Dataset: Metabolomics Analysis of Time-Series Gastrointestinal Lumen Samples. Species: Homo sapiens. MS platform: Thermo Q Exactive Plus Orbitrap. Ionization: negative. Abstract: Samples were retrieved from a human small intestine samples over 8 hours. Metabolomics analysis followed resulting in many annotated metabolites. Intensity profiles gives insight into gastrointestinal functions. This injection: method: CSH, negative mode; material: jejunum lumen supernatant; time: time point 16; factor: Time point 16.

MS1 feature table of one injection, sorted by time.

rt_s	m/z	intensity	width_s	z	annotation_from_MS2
102	154.9457	2.5e6	4	-
104	208.9333	1.2e6	20	-
105	154.9457	2.6e6	7	-
105	301.2160	1.2e6	3	1
106	568.3597	5.8e6	4	1
106	141.0154	3.6e6	4	-
106	241.2160	1.2e6	6	1
107	477.1962	1.4e6	4	-
108	212.1327	1.0e6	6	1
108	303.2315	1.4e8	3	1
108	399.2190	1.8e6	3	1
108	212.0189	1.2e6	5	-
109	385.2343	3.0e6	4	1
111	387.2736	9.7e5	3	1
112	154.9457	2.6e6	5	-
112	577.3572	2.5e6	3	1
112	553.3128	2.5e6	3	1
114	241.2160	3.8e6	3	1
115	453.1962	1.3e6	5	1
115	279.2316	4.3e8	3	1
115	375.2191	7.1e6	4	1
115	361.2345	6.6e6	4	1
115	559.4708	6.3e6	3	1
115	581.4529	2.5e6	3	1	C36H62NaO4-
115	379.2102	1.9e6	4	1
115	611.5054	1.0e6	3	1
116	301.2158	1.9e6	4	1
116	347.2187	1.0e6	4	-
116	212.0193	1.2e6	5	-
117	212.0159	1.3e6	18	-
119	212.0642	1.7e6	5	-
119	212.0146	1.1e6	3	-
120	329.2472	6.9e6	3	1
120	154.9457	2.4e6	3	-
122	232.9234	1.4e6	22	-
125	413.2892	2.3e7	3	1
125	389.2449	9.8e6	3	1
125	399.2734	2.8e6	3	1
126	267.2319	6.3e6	4	1
126	212.0179	1.3e6	9	1
127	212.0827	2.6e6	2	-
127	154.9457	2.5e6	5	-
129	212.0146	1.1e6	4	-
131	582.3756	6.5e6	3	1	LPC 18:0, C26H54NO7P [M+CH3COO]-
131	154.9457	2.9e6	11	-
131	561.3775	1.7e6	4	1
132	389.2448	1.5e6	3	1
133	413.2892	4.7e6	3	1
133	212.0179	1.3e6	7	1
133	305.2473	4.7e7	4	1
133	480.3076	1.6e6	3	1
133	387.2501	1.2e6	3	1
133	401.2348	1.1e6	4	1
134	406.3206	1.7e6	3	1
135	212.0145	1.1e6	7	-
136	141.0152	4.6e6	13	-
137	141.0154	4.5e6	5	-
140	212.0199	1.1e6	2	-
140	258.2504	3.5e7	3	1
140	212.1300	1.4e6	16	-
140	514.4900	1.3e6	2	1
141	255.2317	5.9e8	3	1
141	337.2346	1.1e7	3	1
141	511.4709	1.0e7	2	1	C32H63O4-
141	351.2193	8.0e6	4	1
141	533.4529	4.1e6	2	1	C32H62NaO4-
141	355.2106	1.8e6	4	1
141	323.2187	1.5e6	3	1
141	587.5056	1.4e6	3	1
141	419.2376	1.0e6	5	1
142	212.0168	1.4e6	8	-
142	212.1329	1.0e6	5	-
142	305.2472	2.4e6	3	1
142	212.1277	1.2e6	3	-
148	212.0642	1.7e6	10	-
148	154.9457	2.5e6	4	-
149	232.9234	1.3e6	10	-
151	389.2894	2.2e6	3	1
152	212.0856	1.6e6	98	-
153	331.2630	1.9e6	4	1
153	380.2334	1.8e6	5	-
153	212.1306	1.5e6	9	-
153	563.5022	5.5e7	3	1	C36H67O4-
153	363.2502	1.9e7	5	-
153	585.4842	1.3e7	4	1	C36H66NaO4-
153	349.2346	2.7e6	5	1
153	613.5210	2.5e6	5	1
153	327.2527	2.0e6	4	1
154	281.2473	1.5e9	4	1
154	377.2348	1.5e7	5	1
154	317.2236	1.9e6	3	-
154	140.9997	1.1e6	141	-
155	282.1613	1.8e6	3	-
155	279.9534	1.7e6	4	-
155	282.5499	1.7e6	3	-
155	304.2105	1.1e6	3	-
155	364.2535	4.2e6	4	-
155	381.2258	1.9e6	6	1
155	282.3343	1.4e6	2	-
155	212.1280	1.3e6	4	-
155	667.4877	1.1e6	5	1
156	379.2305	7.8e6	6	-
156	212.0159	1.4e6	7	-
157	455.2120	1.0e6	3	1
158	154.9457	2.2e6	2	-
159	208.9334	1.1e6	5	-
159	691.3962	9.6e5	3	1
159	172.9564	3.3e6	26	-	C7H3Cl2O-
159	389.2894	2.0e6	4	1
160	154.9457	2.3e6	12	-
161	269.2476	1.1e6	7	-
162	212.0179	1.3e6	4	1
163	415.3048	1.2e8	3	1
163	391.2606	2.8e7	4	1
163	401.2892	1.8e7	3	1
163	141.0152	4.9e6	20	-
164	303.2317	1.4e6	4	1
164	212.1308	1.4e6	3	-
166	465.3023	6.7e7	4	1
166	639.2676	1.6e6	3	1
168	591.3883	7.5e6	3	1
168	307.2630	2.7e6	3	1
168	212.0828	2.1e6	6	-
170	401.2891	2.8e6	3	1
170	415.3049	2.5e7	3	1
170	391.2608	6.9e6	3	1
171	269.2475	2.8e7	3	1
171	212.1286	1.3e6	9	-
171	351.2503	9.8e5	3	1
174	232.9234	1.5e6	15	-
174	154.9457	2.4e6	8	-
176	605.4041	1.3e6	3	1
177	403.3049	3.6e6	3	1
177	379.2606	1.1e6	3	1
178	212.0200	1.0e6	2	-
179	141.0153	4.9e6	4	-
179	208.9334	1.3e6	18	-
181	295.2630	2.0e6	4	1
183	212.0192	1.3e6	2	-
183	212.1327	1.3e6	3	-
183	403.3047	2.5e8	2	1
183	389.2893	2.6e7	3	1
183	379.2605	2.0e7	3	1
183	269.2475	4.0e6	3	1
183	386.2896	1.0e6	2	1
184	141.0153	6.2e6	12	-
184	377.2713	2.0e6	4	1
186	208.9334	1.2e6	5	-
186	461.2475	2.5e6	3	2
186	923.5032	1.4e6	3	1	*OCC(O)COP(=O)(O)OCC(O)COP(=O)(O)OCC(O)CO* with * = 2 chains, 36:4 in total, C45H82O15P2 [M-H]-
189	441.2481	1.3e6	3	1
189	212.1331	1.1e6	7	-
191	391.2871	1.2e7	33	1
191	212.0158	1.5e6	20	-
191	457.3153	2.6e7	3	1
191	212.0856	1.9e6	42	-
191	501.3222	1.8e6	3	1
191	331.2661	1.3e6	27	-
192	433.2707	6.6e6	3	1
192	367.2425	6.0e6	5	1
192	212.1290	1.6e6	9	-
192	681.5654	1.6e6	3	1
192	447.2686	1.4e6	3	1
192	329.2685	9.7e5	3	1
192	283.2630	5.0e8	2	1
192	365.2657	1.3e7	2	1
192	379.2505	1.1e7	3	1
192	567.5337	5.0e6	2	1	C36H71O4-
192	589.5157	3.0e6	2	1
193	615.5367	3.4e6	3	1
193	351.2502	2.3e6	3	1
193	293.1749	9.8e5	4	-
193	141.0153	5.6e6	4	-
194	417.3206	1.6e6	2	1
196	760.5170	1.9e6	2	1
196	154.9457	1.7e6	2	-
196	762.5327	1.5e6	2	1
196	212.1331	1.0e6	3	-
196	208.9334	1.0e6	51	-
197	309.2787	2.3e7	2	1
198	710.5347	1.0e6	3	1
199	417.3207	2.1e6	3	1
200	760.5173	1.1e6	2	1
200	212.1327	1.2e6	3	-
201	736.4905	2.1e6	2	1	C41H72NO8P [M-H]-
202	141.0153	6.1e6	3	-
203	212.1272	9.8e5	6	-
203	710.5345	1.1e6	2	1
205	212.0174	1.3e6	11	1
206	154.9458	1.9e6	6	-
209	297.2787	1.0e6	3	1
210	762.5328	6.8e6	3	1
212	232.9234	1.2e6	112	-
214	712.5502	4.3e6	3	1
215	738.5060	3.0e7	3	1
215	141.0153	6.0e6	6	-
215	762.5327	3.9e6	3	1
215	212.0157	1.5e6	6	1
215	158.9739	1.3e6	63	-
216	154.9458	1.9e6	30	-
217	212.0828	3.2e6	3	-
220	712.5503	5.0e6	3	1
220	212.1301	1.5e6	21	-
220	609.3908	1.8e6	3	1
220	633.4353	1.1e6	3	1
223	744.5227	1.2e6	2	1
225	141.0153	6.1e6	8	-
226	212.0179	1.4e6	10	-
226	311.2943	2.4e7	2	1
226	393.2972	1.0e6	2	1
227	212.1329	1.2e6	4	-
229	794.5073	5.9e6	3	1
229	212.1295	1.4e6	9	-
230	337.3099	1.9e6	3	1
231	212.1333	1.1e6	3	-
231	714.5060	1.1e7	3	1
231	597.3909	2.8e6	4	1
231	621.4352	1.8e6	3	1
232	740.5218	7.4e6	3	1	C41H76NO8P [M-H]-
233	212.0149	1.3e6	6	-
234	778.5126	2.2e6	3	1
234	609.3909	1.1e6	3	1
234	141.0153	6.3e6	9	-
234	212.0195	1.3e6	3	-
237	212.1330	1.0e6	5	1
239	212.1280	1.2e6	3	-
239	154.9458	1.6e6	9	-
240	915.5967	1.0e6	3	1
241	746.5380	4.2e6	3	1
242	141.0153	6.4e6	5	-
243	212.0169	1.5e6	17	-
243	212.1332	1.1e6	4	1
243	611.4064	1.4e7	3	1
243	635.4508	1.1e7	3	1
243	212.0828	2.6e6	4	-
243	621.4351	2.2e6	3	1
245	212.0139	9.9e5	3	-
247	154.9457	1.7e6	3	-
248	833.5167	9.7e5	4	1	PI 34:2, C43H79O13P [M-H]-
251	716.5218	3.0e6	3	1
251	742.5378	9.6e5	5	1
251	154.9458	1.7e6	3	-
255	375.3254	2.2e6	3	1
255	613.4222	1.5e6	3	1
258	463.3266	2.3e6	6	1
258	158.9739	1.3e6	41	-
259	515.3934	3.3e6	3	1
259	154.9458	1.6e6	4	-
259	491.3524	1.3e6	3	1
259	481.3288	1.2e6	4	1
264	154.9458	1.7e6	20	-
265	339.3254	6.9e6	3	1
265	417.3359	3.3e6	3	1
265	212.0152	1.4e6	7	1
269	141.0153	6.7e6	12	-
271	212.0191	1.4e6	6	-
273	885.5479	1.5e6	3	-
274	141.0153	7.1e6	2	-
276	141.0153	6.7e6	2	-
278	212.1273	1.2e6	3	-
280	154.9458	1.7e6	7	-
280	212.0159	1.4e6	8	-
282	141.0153	6.9e6	6	-
283	212.1271	1.1e6	5	-
287	353.3412	1.2e6	4	1
287	814.5586	1.0e6	3	1	PC 34:3, C42H78NO8P [M+CH3COO]-
289	212.1328	1.2e6	5	-
291	449.3619	1.2e6	3	1	C28H49O4-
292	403.3565	7.1e6	3	1	C27H47O2-
292	491.3577	2.3e6	8	1
292	505.3733	1.1e7	6	1
292	463.3265	2.9e6	6	-
292	212.0199	1.2e6	4	-
293	439.3331	1.3e6	5	1
293	358.1499	1.0e6	6	-
294	154.9458	2.2e6	8	-
294	172.9564	3.0e6	112	-
294	367.2426	5.2e6	4	1
294	377.2714	3.4e6	5	1
294	331.2661	1.5e6	3	-
294	293.1747	1.1e6	6	1
295	212.1302	1.5e6	43	1
295	141.0153	8.9e6	7	-
296	212.0146	1.3e6	9	-
296	126.9996	9.7e5	11	-
301	840.5738	3.0e6	3	1
301	481.3288	1.3e6	8	1
302	212.0199	1.0e6	3	-
304	212.1272	1.2e6	4	-
305	831.5350	1.1e6	5	1
305	491.3577	2.4e6	8	-
305	749.5317	6.4e7	4	1
305	816.5741	1.4e6	4	1	PC 34:2, C42H80NO8P [M+CH3COO]-
306	212.0169	1.6e6	17	-
306	212.1334	9.7e5	3	-
307	775.5951	6.3e6	5	1	C40H81N2O6P [M+CH3COO]-
307	212.1292	1.6e6	3	-
307	293.1748	9.6e5	7	1
308	367.3566	6.5e6	4	1
310	141.0153	7.9e6	11	-
310	154.9457	1.8e6	3	-
310	212.1329	1.3e6	5	-
313	212.0200	1.1e6	4	-
316	842.5896	1.9e6	4	1
317	367.2426	2.7e6	15	1
317	154.9458	1.8e6	11	-
317	481.3289	1.2e6	14	1
318	212.1332	1.1e6	4	-
319	141.0153	7.7e6	6	-
319	878.6013	1.7e6	4	1
321	212.0151	1.2e6	3	-
322	212.0200	1.1e6	8	-
323	141.0153	8.8e6	3	-
324	505.3735	1.2e7	5	-
324	491.3578	3.3e6	6	1
325	506.3759	4.5e6	5	-
325	377.2715	2.3e6	17	1
325	463.3266	2.3e6	6	1
325	358.1500	1.1e6	6	1
325	507.3730	9.9e5	5	-
325	293.1748	9.5e5	5	-
326	212.0649	2.9e6	4	-
327	126.9996	1.0e6	23	-
328	212.1278	1.3e6	4	-
328	212.0144	1.2e6	10	-
330	141.0153	8.1e6	7	-
331	509.3748	8.5e6	4	1
331	158.9739	1.5e6	65	-
331	533.4198	1.3e6	4	1
331	947.8052	1.0e6	3	1
332	212.1305	1.7e6	23	-
332	519.4036	9.7e6	4	1	C32H55O5-
333	473.3981	9.5e7	4	1	C31H53O3-
333	118.3493	1.1e6	4	-
334	818.5898	7.5e6	5	1
334	212.0829	3.1e6	2	-
334	212.0855	1.9e6	148	-
336	212.1278	1.2e6	4	-
336	154.9458	1.9e6	19	-
337	212.0136	9.4e5	4	1
340	141.0153	8.1e6	6	-
340	572.4798	2.6e6	4	1
341	232.9235	1.0e6	27	-
342	212.1288	1.4e6	4	-
342	212.0141	9.9e5	2	-
345	212.1324	1.3e6	2	-
346	141.0153	8.6e6	3	-
348	563.3397	2.0e6	4	1
348	599.3166	1.4e6	4	1
349	212.0164	1.4e6	6	-
351	212.1332	1.2e6	2	-
351	906.6327	3.6e6	4	1
354	158.9739	1.5e6	13	-
354	141.0153	7.8e6	9	-
354	395.3879	1.1e6	4	1
354	212.1334	1.1e6	6	1
355	126.9996	1.0e6	9	-
357	212.0189	1.4e6	5	-
357	212.1277	9.9e5	2	-
358	212.0148	1.2e6	2	-
361	463.3267	1.3e6	7	-
362	610.5398	2.5e7	3	1	Cer 35:1;O2, C35H69NO3 [M+CH3COO]-
362	586.4955	1.6e7	4	1
362	141.0153	9.1e6	6	-
362	596.5243	8.8e6	4	1	Cer 35:1;O2, C35H69NO3 [M+HCOO]-
362	613.5144	2.9e6	5	1
362	550.5184	2.5e6	4	1
362	212.1303	1.5e6	14	1
362	126.9996	1.0e6	8	-
362	505.3735	2.5e6	7	1
363	212.0189	1.5e6	4	1
367	141.0153	8.4e6	6	-
368	212.1281	1.2e6	3	-
372	126.9999	1.0e6	4	-
373	141.0153	8.4e6	3	-
376	158.9740	1.7e6	61	-
377	212.1272	1.0e6	7	-
377	212.0169	1.5e6	14	1
377	154.9459	1.5e6	359	-
379	718.5377	5.3e6	5	1
381	141.0153	8.6e6	7	-
382	212.0142	1.0e6	2	1
382	546.5437	2.4e6	5	1
383	212.1307	1.4e6	12	-
385	141.0153	9.0e6	4	-
386	141.0153	8.8e6	2	-
386	212.0150	1.3e6	6	-
390	212.1332	1.1e6	5	-
391	212.1272	1.0e6	5	-
393	141.0153	9.0e6	5	-
396	212.0144	1.0e6	4	-
397	141.0153	9.2e6	2	-
397	529.4608	9.5e5	5	1
400	141.0153	9.3e6	4	-
401	212.0179	1.5e6	13	-
402	126.9997	1.1e6	4	-
404	212.0143	1.2e6	6	-
404	126.9997	1.2e6	5	-
404	212.1273	1.1e6	3	-
406	141.0153	9.7e6	5	-
